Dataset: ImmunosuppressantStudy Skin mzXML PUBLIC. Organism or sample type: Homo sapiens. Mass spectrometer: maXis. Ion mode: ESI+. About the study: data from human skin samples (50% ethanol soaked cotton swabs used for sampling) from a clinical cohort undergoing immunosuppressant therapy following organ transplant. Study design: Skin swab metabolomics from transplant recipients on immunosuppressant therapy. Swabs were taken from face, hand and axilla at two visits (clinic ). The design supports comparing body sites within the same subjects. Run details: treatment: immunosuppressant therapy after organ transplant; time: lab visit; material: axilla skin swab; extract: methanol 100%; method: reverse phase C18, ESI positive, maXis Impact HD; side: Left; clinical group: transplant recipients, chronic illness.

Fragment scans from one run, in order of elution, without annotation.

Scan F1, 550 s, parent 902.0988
81.0669:5% 87.0436:19% 145.0849:8% 157.1285:6% 200.1237:11% 203.1270:11% 204.1304:5% 233.1748:6% 255.1503:6% 261.1682:5% 319.2112:8% 355.0739:5% 418.2507:11% 457.2782:6% 591.3792:10% 765.4988:6% 882.5994:6% 899.1155:5% 899.6177:6% 899.9611:5% 900.0568:5% 902.0975:100%

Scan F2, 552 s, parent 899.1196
87.0429:100% 115.0761:28% 117.0909:43% 145.0885:28% 157.1198:28% 175.1322:35% 203.1298:65% 229.1410:23% 233.1723:48% 261.1713:69% 279.1759:24% 317.8795:25% 319.2096:30% 341.1921:26% 417.2400:59% 533.3242:38% 591.3704:26% 650.4204:24% 707.4483:38% 823.5264:25% 895.6301:24% 899.1183:54%

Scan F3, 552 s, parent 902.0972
87.0433:6% 165.1046:6% 200.1203:6% 203.1226:6% 233.9151:5% 235.1564:5% 261.1678:11% 293.7058:6% 317.8757:7% 341.1942:8% 359.1993:7% 418.2437:7% 475.2842:7% 533.3288:7% 573.3469:6% 592.3813:6% 872.5837:6% 899.1171:9% 899.6188:13% 899.9489:6% 900.1395:10% 902.0981:100%

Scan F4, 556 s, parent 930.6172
87.0431:27% 117.0899:11% 148.9517:13% 157.1240:12% 158.1252:14% 201.1340:12% 203.1217:20% 233.1763:15% 255.1556:13% 264.1845:10% 295.8933:16% 319.2132:12% 389.2504:14% 417.2545:13% 457.2844:11% 462.9077:11% 475.2930:16% 719.4908:12% 753.6461:11% 857.2510:11% 928.6365:15% 930.6195:100%

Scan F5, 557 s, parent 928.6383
87.0444:77% 117.0932:54% 151.0199:27% 175.1337:24% 190.0174:24% 200.1213:25% 203.1305:100% 204.1340:31% 229.1419:44% 233.1838:34% 261.1696:22% 279.1820:24% 287.1930:25% 291.2163:25% 417.2448:23% 475.3095:31% 505.9162:23% 639.8274:23% 663.8242:26% 763.8434:29% 907.6101:35% 928.6366:71%

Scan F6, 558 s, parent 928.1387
87.0430:100% 99.0800:31% 117.0894:31% 145.0863:23% 186.1313:17% 200.1227:25% 203.1286:94% 204.1304:23% 229.1428:43% 233.1703:39% 261.1712:37% 295.8961:17% 319.2099:22% 341.1890:19% 399.2366:18% 417.2440:17% 475.2771:18% 533.3220:17% 591.3610:17% 707.4568:19% 765.4896:17% 928.1331:36%

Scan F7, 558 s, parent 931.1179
72.9809:7% 87.0443:23% 203.1298:39% 206.8767:8% 218.9255:8% 233.1720:7% 261.1687:16% 262.1773:16% 323.1273:7% 399.2315:9% 417.2510:10% 429.2844:9% 524.8355:7% 531.3109:8% 533.3222:7% 757.7740:7% 805.5176:8% 824.5288:8% 882.5850:9% 928.1379:14% 928.6383:19% 931.1212:100%

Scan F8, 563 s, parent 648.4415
124.0896:11% 170.0334:11% 257.0955:12% 276.2170:13% 295.8943:20% 316.1206:13% 340.7367:12% 371.2407:24% 439.9388:11% 447.2943:16% 452.2793:13% 472.8017:13% 482.4285:13% 538.3569:11% 583.3879:13% 615.4173:12% 628.0744:12% 641.9352:11% 646.4351:11% 646.9039:13% 648.4401:100%

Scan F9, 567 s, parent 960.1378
87.0435:9% 175.0796:5% 197.1129:7% 200.1207:12% 203.1263:13% 233.1739:8% 234.1786:8% 258.1697:9% 264.1782:10% 287.6895:6% 319.2220:10% 341.1932:9% 359.2065:6% 390.2789:5% 401.2526:6% 765.4948:6% 786.5093:7% 881.5765:5% 957.6558:11% 957.7646:7% 958.1672:7% 960.1396:100%

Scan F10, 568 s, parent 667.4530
101.0972:20% 113.0444:21% 115.0819:22% 117.0901:21% 132.9909:22% 167.0757:20% 192.0212:22% 233.1831:33% 253.9237:25% 296.8964:27% 311.2464:21% 311.2991:32% 313.1981:28% 331.9433:40% 351.2305:27% 380.7385:21% 389.2519:25% 504.9180:25% 563.3679:21% 603.4104:23% 648.7898:22% 667.4509:100%

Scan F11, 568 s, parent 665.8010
87.0418:100% 115.0743:41% 117.0906:87% 151.1105:41% 157.1127:49% 172.9491:47% 190.0202:47% 218.9196:52% 233.0247:39% 258.1536:42% 295.8964:48% 311.2950:52% 353.9228:39% 380.7463:42% 397.8729:39% 426.9006:42% 447.2875:54% 460.8194:60% 467.8202:52% 496.8244:40% 497.1885:57% 505.3387:46%

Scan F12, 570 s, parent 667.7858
117.0915:8% 147.0136:7% 175.1322:10% 186.1203:10% 200.1156:8% 233.1764:11% 245.0830:11% 255.1574:9% 261.1023:7% 263.9773:7% 272.1741:7% 295.9008:13% 317.8723:7% 331.1845:8% 363.1797:7% 380.2356:8% 389.2603:8% 438.2945:7% 487.8278:7% 544.9148:8% 574.8860:8% 667.7852:100%

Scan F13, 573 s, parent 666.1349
111.1194:43% 117.0914:56% 127.1047:48% 175.1371:75% 176.1340:61% 186.1271:51% 226.9485:83% 259.9933:44% 296.8985:48% 319.8813:44% 368.9582:50% 380.2354:46% 389.2473:100% 429.2788:57% 436.9448:57% 438.7991:51% 447.2823:42% 487.3239:44% 545.3623:88% 622.4324:50%

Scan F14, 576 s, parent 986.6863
87.0429:64% 99.0827:23% 115.0755:25% 117.0918:39% 175.1291:13% 177.1223:13% 200.1213:13% 203.1272:100% 233.1765:19% 261.1719:22% 319.2162:14% 355.0587:13% 400.2437:14% 417.2499:19% 515.3112:13% 533.3271:13% 591.3706:16% 738.4974:14% 805.5193:13% 823.5418:25% 984.6980:25% 986.6826:32%

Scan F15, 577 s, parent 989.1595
87.0439:24% 115.0743:6% 117.0786:6% 117.0963:20% 175.1313:7% 200.1234:6% 203.1285:21% 229.1398:8% 233.1821:7% 242.9554:8% 261.1671:9% 341.1974:10% 343.2042:6% 446.2730:7% 689.4532:8% 763.4695:8% 986.1801:14% 986.6718:14% 986.7253:9% 987.1894:10% 987.4376:7% 989.1570:100%

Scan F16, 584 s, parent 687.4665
117.0884:23% 175.1298:57% 215.1434:17% 255.1566:16% 317.8763:17% 331.2065:30% 339.1537:18% 368.9544:18% 371.2433:24% 423.2619:19% 429.2810:17% 447.2943:25% 475.2878:21% 488.3419:26% 497.8448:17% 505.3283:25% 666.3806:19% 684.4503:24% 685.4377:71% 685.5621:22% 685.6295:17% 687.4669:100%

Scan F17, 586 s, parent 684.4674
87.0430:75% 117.0904:49% 175.1342:77% 184.8949:35% 203.1213:65% 233.1752:100% 283.1541:34% 295.8982:57% 313.1988:55% 416.3101:34% 417.2437:41% 418.2342:33% 429.2810:79% 495.8215:33% 531.3346:38% 563.3764:34% 679.4610:51%

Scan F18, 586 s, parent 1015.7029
87.0438:100% 157.1226:38% 159.1410:25% 175.1313:44% 200.1213:42% 203.1272:79% 204.1312:49% 233.1717:43% 244.1611:25% 258.1626:27% 261.1740:42% 287.6825:27% 298.1592:23% 342.1908:29% 441.3015:28% 457.2748:36% 468.8738:28% 545.3706:27% 591.3708:31% 647.4069:25% 1012.7353:27% 1015.6958:75%

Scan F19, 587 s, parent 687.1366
87.0430:18% 115.0736:10% 117.0898:14% 203.1286:15% 215.1441:12% 236.1043:10% 241.9943:11% 255.1599:9% 268.9840:8% 279.9933:9% 371.2397:12% 380.2400:9% 389.2315:11% 475.2823:12% 621.4253:10% 667.0922:9% 670.7594:9% 671.4467:9% 680.4675:13% 685.3824:9% 685.4415:38% 687.1362:100%

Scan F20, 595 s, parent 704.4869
87.0424:93% 99.0808:49% 117.0893:100% 175.1353:80% 195.9713:91% 203.1297:77% 226.9483:59% 233.1800:71% 244.1701:57% 248.9355:51% 295.8962:88% 317.8751:55% 341.1982:68% 372.2459:52% 409.2735:49% 429.2854:81% 430.1523:52% 453.8493:81% 475.2898:99% 539.3500:62% 671.5468:51% 690.4719:64%

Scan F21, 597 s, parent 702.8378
90.9746:7% 117.0926:6% 125.0718:4% 158.9641:31% 200.9519:7% 203.1238:4% 216.9258:4% 226.9502:100% 227.9496:4% 228.9541:4% 261.1758:5% 294.8597:4% 299.1841:4% 361.0190:6% 362.9254:5% 380.2674:4% 452.2759:4% 453.8466:5% 543.7661:5% 572.7118:5% 646.4113:4% 700.4772:4%
